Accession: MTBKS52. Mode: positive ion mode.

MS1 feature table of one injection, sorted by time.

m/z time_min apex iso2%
128.948 1.67 1.5e1 -
524.196 1.68 3.1e1 -
211.965 1.68 1.6e1 -
128.954 1.75 1.9e1 -
127.040 1.77 2.3e1 -
348.064 1.78 5.5e1 -
121.064 1.80 5.8e1 -
538.124 1.82 4.3e1 -
141.960 1.82 3.9e1 -
323.581 1.82 2.5e1 -
313.561 1.82 2.5e1 -
568.128 1.82 1.7e1 -
696.076 1.83 5.1e1 -
114.051 1.84 1.7e1 -
104.103 1.84 1.6e1 -
113.034 1.85 8.5e1 -
524.190 1.88 3.2e1 -
205.122 1.88 2.5e1 -
269.158 1.89 7.9e1 -
355.068 1.89 7.4e1 -
241.153 1.89 7.0e1 -
189.952 1.89 3.8e1 -
538.120 1.89 3.7e1 -
213.979 1.89 2.9e1 -
137.080 1.89 2.5e1 -
219.134 1.89 4.9e1 -
189.956 1.89 4.1e1 -
275.562 1.89 2.2e1 -
152.055 1.90 7.1e1 -
119.048 1.90 5.5e1 -
347.058 1.90 2.3e1 -
148.051 1.90 2.1e1 -
170.043 1.94 5.6e1 -
169.015 1.95 3.4e1 -
260.163 1.98 5.3e1 -
121.064 1.99 2.9e1 -
219.129 2.00 4.5e1 -
158.965 2.01 3.1e1 -
780.296 2.03 7.2e1 -
116.070 2.04 3.5e1 -
288.203 2.05 2.7e1 -
447.198 2.05 2.3e1 -
186.073 2.07 4.3e1 -
307.082 2.08 1.8e1 -
261.144 2.10 5.9e1 -
136.073 2.10 1.8e1 -
143.122 2.11 1.7e1 -
171.030 2.11 4.1e1 -
128.952 2.11 2.6e1 -
171.027 2.14 4.8e1 -
130.968 2.15 2.7e1 -
422.101 2.15 2.4e1 -
156.028 2.15 2.0e1 -
386.013 2.15 1.5e1 -
550.109 2.16 2.2e1 -
478.101 2.17 5.8e1 -
145.051 2.17 2.0e1 -
145.045 2.18 1.8e1 -
123.045 2.19 1.9e1 -
464.074 2.20 2.9e1 -
481.096 2.22 4.9e1 -
113.963 2.22 4.6e1 -
128.949 2.22 2.5e1 -
158.962 2.22 6.3e1 -
128.954 2.23 2.7e1 -
150.058 2.23 2.3e1 -
574.122 2.24 2.5e1 -
269.105 2.25 3.2e1 -
351.103 2.27 3.9e1 -
203.140 2.27 7.6e1 -
130.968 2.27 3.3e1 -
160.073 2.28 4.8e1 -
296.122 2.28 3.5e1 -
209.041 2.29 1.6e1 -
166.084 2.30 2.8e1 -
158.004 2.32 2.2e1 -
206.049 2.33 2.3e1 -
346.196 2.33 2.8e1 -
331.192 2.33 2.6e1 -
286.142 2.34 4.7e1 -
215.142 2.36 3.4e1 -
314.177 2.37 4.2e1 -
139.037 2.37 1.8e1 -
275.095 2.37 1.5e1 -
179.049 2.38 4.4e1 -
271.070 2.38 3.9e1 -
361.189 2.38 1.6e1 -
217.154 2.39 8.2e1 -
141.959 2.39 4.9e1 -
318.168 2.39 4.0e1 -
162.023 2.40 1.7e1 -
535.117 2.42 4.6e1 -
215.139 2.42 3.1e1 -
186.958 2.42 1.9e1 -
121.086 2.43 2.2e1 -
187.057 2.44 2.1e1 -
260.187 2.44 1.6e1 -
111.016 2.46 1.7e1 -
113.963 2.47 4.9e1 -
432.230 2.47 2.4e1 -
